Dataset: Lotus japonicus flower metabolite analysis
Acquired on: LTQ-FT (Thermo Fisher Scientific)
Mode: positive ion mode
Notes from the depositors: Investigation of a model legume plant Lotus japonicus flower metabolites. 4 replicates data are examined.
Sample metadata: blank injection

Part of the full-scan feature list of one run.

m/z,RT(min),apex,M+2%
294.272,5.40,2.4e3,-
292.247,5.41,3.3e3,-
438.350,5.41,3.0e3,-
323.299,5.52,4.4e3,-
296.971,5.58,2.8e3,-
292.248,5.63,2.4e3,-
612.182,5.67,3.4e3,-
536.166,5.75,2.8e3,-
296.267,5.75,2.8e3,-
238.201,5.77,3.2e3,-
323.299,5.89,3.5e3,-
292.249,5.94,2.3e3,-
323.298,6.01,3.5e3,-
296.271,6.02,4.2e3,-
378.357,6.02,3.4e3,-
306.264,6.04,3.3e3,-
465.377,6.20,2.6e3,-
378.358,6.27,2.7e3,-
465.378,6.36,1.8e3,-
296.970,6.38,1.4e3,-
323.298,6.40,3.6e3,-
306.264,6.43,2.2e3,-
536.165,6.50,2.8e3,-
684.204,6.51,4.6e3,-
271.188,6.56,3.0e3,-
296.271,6.56,2.7e3,-
323.299,6.58,3.2e3,-
638.217,6.58,2.3e3,-
378.358,6.65,2.9e3,-
306.264,6.68,2.4e3,-
438.348,6.71,1.4e3,-
685.205,6.78,1.8e3,-
294.272,6.83,2.5e3,-
295.262,6.85,3.0e3,-
296.271,6.87,3.5e3,-
306.264,6.88,2.4e3,-
638.217,6.91,2.8e3,-
536.167,6.93,3.2e3,-
324.217,6.94,4.2e3,-
378.358,6.94,2.1e3,-
238.201,7.02,3.0e3,-
324.217,7.10,2.2e3,-
638.216,7.13,3.3e3,-
306.264,7.15,3.1e3,-
684.204,7.16,4.4e3,-
611.185,7.23,4.4e3,-
392.288,7.23,4.3e3,-
295.262,7.23,3.2e3,-
306.265,7.29,3.9e3,-
536.166,7.31,2.8e3,-
378.357,7.31,2.5e3,-
296.270,7.35,2.9e3,-
271.188,7.38,2.8e3,-
323.298,7.40,2.8e3,-
536.166,7.43,2.2e3,-
685.206,7.47,2.2e3,-
378.358,7.50,2.6e3,-
465.377,7.55,2.4e3,-
271.274,7.55,2.1e3,-
684.204,7.57,3.3e3,-
638.216,7.57,2.0e3,-
612.181,7.64,1.8e3,-
304.248,7.66,1.4e3,-
465.377,7.67,1.9e3,-
378.358,7.73,2.1e3,-
238.201,7.73,1.9e3,-
536.166,7.76,2.1e3,-
252.213,7.78,2.2e3,-
306.264,7.78,1.7e3,-
638.217,7.81,2.1e3,-
296.270,7.88,2.7e3,-
612.181,7.95,2.4e3,-
536.166,8.02,2.7e3,-
684.204,8.03,2.9e3,-
378.358,8.05,1.9e3,-
296.271,8.11,2.0e3,-
306.263,8.12,3.4e3,-
378.358,8.18,1.5e3,-
638.217,8.23,2.2e3,-
324.207,8.25,2.4e3,-
465.377,8.26,2.8e3,-
296.271,8.33,2.4e3,-
378.358,8.39,2.0e3,-
465.377,8.42,2.4e3,-
685.206,8.42,2.0e3,-
536.166,8.44,2.2e3,-
612.181,8.45,2.1e3,-
246.170,8.49,1.9e3,-
295.262,8.52,2.7e3,-
684.205,8.54,3.2e3,-
1222.002,8.54,1.4e3,-
208.191,8.56,1.6e3,-
306.264,8.65,1.8e3,-
296.270,8.73,2.4e3,-
536.166,8.77,2.4e3,-
225.189,8.81,1.3e3,-
1222.000,8.89,2.5e3,-
271.188,8.89,2.6e3,-
465.377,8.89,2.0e3,-
296.268,8.93,2.3e3,-
612.181,8.98,1.8e3,-
306.264,9.03,1.6e3,-
1121.996,9.05,3.2e3,-
304.248,9.05,1.8e3,-
295.262,9.07,2.3e3,-
323.299,9.08,2.6e3,-
536.166,9.08,2.2e3,-
240.180,9.08,1.3e3,-
252.213,9.10,2.6e3,-
279.159,9.10,1.6e3,-
445.202,9.10,1.5e3,-
296.270,9.12,2.4e3,-
638.216,9.14,2.3e3,-
684.205,9.17,2.9e3,-
240.181,9.24,1.7e3,-
536.166,9.34,2.2e3,-
279.159,9.34,1.2e3,-
323.298,9.36,2.6e3,-
465.377,9.45,2.5e3,-
304.248,9.47,1.5e3,-
266.228,9.49,3.8e3,-
612.182,9.49,1.9e3,-
296.271,9.56,2.4e3,-
238.201,9.56,1.8e3,-
208.191,9.58,2.2e3,-
465.377,9.58,1.6e3,-
295.262,9.59,1.9e3,-
536.166,9.61,1.8e3,-
1221.996,9.63,2.5e3,-
323.299,9.63,2.2e3,-
304.248,9.67,1.8e3,-
218.139,9.67,1.4e3,-
279.159,9.69,1.8e3,-
612.181,9.72,2.3e3,-
336.311,9.76,1.3e3,-
324.207,9.78,2.5e3,-
296.268,9.78,1.6e3,-
332.280,9.83,1.3e3,-
274.201,9.85,2.8e3,-
324.207,9.94,2.8e3,-
295.262,9.94,2.4e3,-
536.166,9.96,2.1e3,-
294.271,9.96,1.3e3,-
271.274,9.98,4.2e3,-
638.217,9.98,2.6e3,-
296.267,9.98,2.1e3,-
296.271,10.08,2.3e3,-
306.264,10.08,2.2e3,-
279.159,10.10,1.8e3,-
296.271,10.12,2.2e3,-
612.181,10.15,1.7e3,-
465.377,10.19,2.1e3,-
304.248,10.19,1.9e3,-
324.207,10.20,2.1e3,-
238.201,10.22,1.6e3,-
638.217,10.24,1.8e3,-
266.228,10.33,4.5e3,-
240.180,10.33,1.6e3,-
279.159,10.35,1.4e3,-
271.188,10.36,2.5e3,-
323.299,10.38,2.6e3,-
638.217,10.38,2.0e3,-
296.271,10.38,1.6e3,-
536.166,10.42,2.8e3,-
465.377,10.44,2.0e3,-
304.248,10.47,1.6e3,-
612.181,10.49,2.4e3,-
306.264,10.52,1.9e3,-
684.205,10.56,3.5e3,-
612.182,10.65,1.7e3,-
238.201,10.75,1.4e3,-
323.298,10.77,2.7e3,-
465.377,10.77,2.3e3,-
306.264,10.77,1.5e3,-
246.170,10.78,2.5e3,-
684.204,10.82,2.4e3,-
323.299,10.91,2.1e3,-
304.248,10.91,1.5e3,-
296.271,10.92,1.8e3,-
536.166,10.94,1.9e3,-
296.271,11.03,2.4e3,-
279.159,11.06,4.0e3,-
684.204,11.08,2.4e3,-
536.165,11.10,2.1e3,-
306.264,11.14,2.1e3,-
238.201,11.14,1.4e3,-
295.262,11.18,2.2e3,-
465.377,11.19,2.1e3,-
638.218,11.23,1.9e3,-
1222.004,11.25,2.8e3,-
536.166,11.27,2.0e3,-
304.249,11.28,3.0e3,-
279.159,11.29,1.8e3,-
684.204,11.30,2.4e3,-
378.358,11.32,1.7e3,-
246.170,11.34,2.4e3,-
465.377,11.34,2.0e3,-
238.201,11.34,1.5e3,-
1122.001,11.39,2.5e3,-
612.181,11.39,2.1e3,-
536.166,11.41,2.3e3,-
324.207,11.43,2.4e3,-
279.159,11.45,1.7e3,-
295.262,11.48,2.1e3,-
1121.996,11.50,1.2e3,-
323.299,11.52,2.7e3,-
208.191,11.52,1.9e3,-
306.264,11.54,2.2e3,-
304.248,11.55,1.8e3,-
465.377,11.64,2.2e3,-
378.358,11.70,1.8e3,-
252.213,11.72,2.0e3,-
208.191,11.72,2.0e3,-
1121.995,11.73,3.5e3,-
246.170,11.73,2.1e3,-
611.185,11.75,3.4e3,-
238.201,11.81,1.8e3,-
295.262,11.82,2.9e3,-
323.299,11.82,2.2e3,-
306.264,11.93,1.8e3,-
324.207,11.93,1.8e3,-
638.216,11.97,2.1e3,-
612.181,11.97,2.0e3,-
378.358,12.00,1.2e3,-
536.165,12.06,2.3e3,-
238.201,12.06,1.7e3,-
392.288,12.07,4.4e3,-
465.377,12.09,2.0e3,-
324.207,12.11,2.4e3,-
295.262,12.11,2.4e3,-
306.264,12.11,1.8e3,-
612.179,12.12,2.5e3,-
246.170,12.34,2.3e3,-
271.188,12.39,2.5e3,-
638.216,12.39,1.9e3,-
684.203,12.47,3.0e3,-
238.201,12.47,1.5e3,-
392.288,12.50,4.4e3,-
246.170,12.55,2.2e3,-
296.271,12.59,2.1e3,-
208.191,12.59,1.5e3,-
536.166,12.60,2.4e3,-
279.159,12.69,1.7e3,-
208.191,12.71,1.8e3,-
296.269,12.73,2.6e3,-
684.204,12.75,2.7e3,-
306.264,12.76,2.0e3,-
238.201,12.76,2.0e3,-
266.228,12.80,4.1e3,-
1122.009,12.82,4.1e3,-
612.181,12.82,2.5e3,-
536.166,12.84,2.1e3,-
294.272,12.87,1.1e3,-
252.213,12.98,2.0e3,-
465.377,12.98,1.5e3,-
304.248,13.02,1.7e3,-
306.264,13.05,2.1e3,-
252.213,13.09,1.7e3,-
295.262,13.11,2.1e3,-
246.170,13.16,1.7e3,-
323.299,13.18,2.8e3,-
684.205,13.20,2.2e3,-
1122.001,13.25,2.6e3,-
295.262,13.29,2.0e3,-
612.181,13.30,2.3e3,-
240.180,13.30,1.2e3,-
223.428,13.34,2.7e3,-
306.264,13.34,2.1e3,-
465.377,13.39,1.4e3,-
536.166,13.41,2.4e3,-
296.270,13.43,2.0e3,-
684.205,13.61,2.6e3,-
323.299,13.62,3.0e3,-
465.377,13.64,1.5e3,-
611.185,13.66,4.2e3,-
312.943,13.66,1.5e3,-
295.262,13.75,2.4e3,-
612.182,13.77,2.1e3,-
638.217,13.77,1.4e3,-
324.207,13.80,2.2e3,-
684.204,13.82,2.1e3,-
378.358,13.84,1.8e3,-
296.271,13.86,2.0e3,-
312.943,13.88,2.2e3,-
213.018,13.91,1.6e3,-
266.228,13.98,4.5e3,-
295.262,14.04,2.7e3,-
238.201,14.04,2.0e3,-
324.207,14.12,2.3e3,-
612.181,14.14,1.9e3,-
312.943,14.19,2.9e3,-
684.204,14.19,2.3e3,-
304.248,14.23,2.1e3,-
295.262,14.28,2.3e3,-
324.207,14.35,2.2e3,-
312.942,14.37,3.2e3,-
536.166,14.39,2.1e3,-
238.201,14.39,1.4e3,-
224.012,14.39,1.2e3,-
436.332,14.51,1.9e3,-
266.228,14.53,4.5e3,-
306.264,14.53,2.1e3,-
271.274,14.54,3.3e3,-
323.298,14.67,2.8e3,-
271.274,14.69,2.3e3,-
612.182,14.70,1.8e3,-
243.243,14.72,3.5e3,-
1221.984,14.74,2.5e3,-
536.167,14.76,2.2e3,-
684.204,14.76,1.9e3,-
271.188,14.85,3.4e3,-
684.204,14.85,2.3e3,-
295.262,14.85,1.9e3,-
323.299,14.87,2.3e3,-
312.943,14.88,1.7e3,-
243.243,14.90,3.2e3,-
271.274,14.92,2.9e3,-
612.181,14.92,1.6e3,-
296.271,14.94,2.7e3,-
536.166,14.95,1.7e3,-
238.202,14.97,1.5e3,-
213.018,14.99,1.6e3,-
392.288,15.04,3.7e3,-
306.264,15.05,1.8e3,-
465.376,15.05,1.5e3,-
279.159,15.07,1.8e3,-
240.180,15.07,1.3e3,-
324.207,15.11,1.4e3,-
638.218,15.13,2.2e3,-
323.299,15.27,1.9e3,-
611.185,15.30,3.5e3,-
213.018,15.34,1.4e3,-
208.190,15.37,1.8e3,-
1122.006,15.40,1.5e3,-
611.185,15.44,3.3e3,-
612.183,15.44,2.5e3,-
536.166,15.49,2.7e3,-
684.204,15.51,2.2e3,-
296.270,15.53,4.6e3,-
304.248,15.53,1.4e3,-
279.159,15.62,1.4e3,-
536.166,15.65,1.5e3,-
306.264,15.67,2.6e3,-
296.271,15.72,2.0e3,-
324.207,15.72,1.5e3,-
296.271,15.85,1.8e3,-
295.262,15.92,2.6e3,-
324.217,15.94,2.4e3,-
306.264,15.94,2.2e3,-
279.159,15.97,2.3e3,-
296.270,16.01,1.6e3,-
238.201,16.01,1.5e3,-
536.167,16.10,3.1e3,-
213.018,16.17,2.5e3,-
306.264,16.17,2.4e3,-
684.204,16.17,2.1e3,-
323.298,16.27,2.1e3,-
279.159,16.38,1.1e3,-
252.213,16.39,2.2e3,-
684.205,16.39,2.0e3,-
323.298,16.41,2.6e3,-
295.262,16.43,2.2e3,-
240.180,16.52,2.1e3,-
536.166,16.55,2.0e3,-
324.207,16.66,2.1e3,-
295.262,16.78,2.4e3,-
252.213,16.78,2.3e3,-
213.018,16.85,1.9e3,-
296.271,16.87,2.7e3,-
684.204,16.93,2.7e3,-
378.357,16.93,1.5e3,-
536.166,16.94,2.9e3,-
295.262,16.94,1.9e3,-
612.180,16.99,2.0e3,-
536.165,17.06,1.7e3,-
296.270,17.08,2.3e3,-
324.207,17.14,2.1e3,-
306.264,17.20,3.0e3,-
295.262,17.20,2.3e3,-
324.207,17.25,1.6e3,-
684.204,17.29,2.0e3,-
323.298,17.38,3.5e3,-
212.149,17.38,4.5e3,-
611.185,17.38,4.2e3,-
217.105,17.40,1.9e3,-
638.215,17.41,1.4e3,-
324.218,17.48,4.4e3,-
306.263,17.48,3.2e3,-
295.262,17.57,1.6e3,-
323.299,17.65,1.7e3,-
296.270,17.68,2.2e3,-
638.216,17.69,2.3e3,-
684.204,17.69,2.2e3,-
295.262,17.79,2.1e3,-
296.269,17.87,2.5e3,-
212.149,17.92,3.5e3,-
295.262,18.00,2.4e3,-
684.204,18.02,2.2e3,-
536.166,18.03,2.1e3,-
611.185,18.08,3.8e3,-
